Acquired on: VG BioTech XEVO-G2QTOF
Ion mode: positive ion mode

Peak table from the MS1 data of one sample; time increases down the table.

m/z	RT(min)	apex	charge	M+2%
614.486	11.09	6.5e2	1	-
423.387	11.09	7.8e2	-	-
139.125	11.10	4.4e2	-	-
170.100	11.10	5.7e2	-	-
422.354	11.10	5.4e2	-	-
467.401	11.10	3.9e2	-	-
598.494	11.10	6.5e2	1	-
182.190	11.10	4.9e2	-	-
199.177	11.10	4.0e2	-	-
251.186	11.10	8.6e2	-	-
179.066	11.10	3.7e2	-	-
315.195	11.11	4.1e2	-	-
103.955	11.11	5.0e2	-	-
151.096	11.11	4.7e2	-	-
443.337	11.11	4.1e2	-	-
408.374	11.11	3.7e2	-	-
598.486	11.11	5.0e2	-	-
555.463	11.12	4.2e2	-	-
174.131	11.12	4.5e2	-	-
378.361	11.13	7.3e2	1	-
483.408	11.13	4.3e2	-	-
88.076	11.13	4.6e2	-	-
378.327	11.13	4.3e2	-	-
599.404	11.13	6.1e2	-	-
407.262	11.13	3.4e2	-	-
378.356	11.13	8.8e2	-	-
511.436	11.13	5.7e2	-	-
465.375	11.13	4.4e2	-	-
382.323	11.14	3.5e2	-	-
615.412	11.14	5.8e2	-	-
526.420	11.14	4.3e2	-	-
614.477	11.14	3.8e2	-	-
339.341	11.14	3.4e2	-	-
103.133	11.14	4.2e2	-	-
328.268	11.14	3.8e2	-	-
382.305	11.15	4.0e2	-	-
315.254	11.15	3.4e2	-	-
103.130	11.16	3.7e2	-	-
609.268	11.16	3.8e2	1	-
151.098	11.16	3.7e2	-	-
570.446	11.16	3.6e2	-	-
273.168	11.17	3.8e2	-	-
554.454	11.17	3.7e2	-	-
174.130	11.17	5.1e2	-	-
252.217	11.17	3.9e2	-	-
103.131	11.18	4.5e2	-	-
181.123	11.18	5.4e2	-	-
661.416	11.18	3.6e2	-	-
614.494	11.18	3.6e2	-	-
422.361	11.18	3.5e2	-	-
600.415	11.18	8.4e2	1	-
661.406	11.18	3.9e2	-	-
616.421	11.18	3.5e2	-	-
382.317	11.18	6.8e2	-	-
130.160	11.18	4.1e2	-	-
315.195	11.18	3.4e2	-	-
554.463	11.19	5.0e2	-	-
1241.524	11.19	8.6e2	1	37
377.323	11.19	5.7e2	-	-
422.382	11.20	7.4e2	-	-
279.095	11.21	6.6e2	-	-
257.265	11.21	3.5e2	-	-
252.215	11.21	3.4e2	-	-
187.125	11.21	3.6e2	-	-
273.169	11.22	3.4e2	-	-
188.959	11.22	6.0e2	-	-
102.093	11.22	4.2e2	-	-
615.397	11.22	3.6e2	-	-
190.958	11.22	4.9e2	-	-
130.161	11.22	4.6e2	-	-
279.094	11.23	8.7e2	1	-
266.260	11.23	4.4e2	-	-
170.119	11.23	3.4e2	-	-
247.243	11.23	8.6e2	-	-
109.103	11.23	4.6e2	-	-
338.339	11.23	5.9e2	-	-
622.282	11.23	5.7e2	-	-
172.134	11.24	6.7e2	1	-
609.271	11.24	5.1e2	-	-
155.108	11.24	7.0e2	-	-
256.262	11.24	5.2e2	-	-
130.158	11.24	3.5e2	-	-
536.169	11.25	4.7e2	-	-
266.255	11.25	3.8e2	-	-
183.153	11.25	3.4e2	-	-
256.265	11.25	4.7e2	-	-
284.296	11.25	3.6e2	-	-
113.108	11.26	3.4e2	-	-
88.078	11.26	3.8e2	-	-
149.020	11.26	3.5e2	-	-
158.096	11.26	3.6e2	-	-
615.406	11.26	3.6e2	-	-
599.412	11.27	6.5e2	1	-
85.076	11.27	4.4e2	-	-
595.280	11.28	5.7e2	-	-
149.024	11.28	3.4e2	-	-
466.409	11.28	5.0e2	-	-
251.186	11.28	8.0e2	-	-
621.265	11.29	5.3e2	-	-
252.218	11.29	5.5e2	-	-
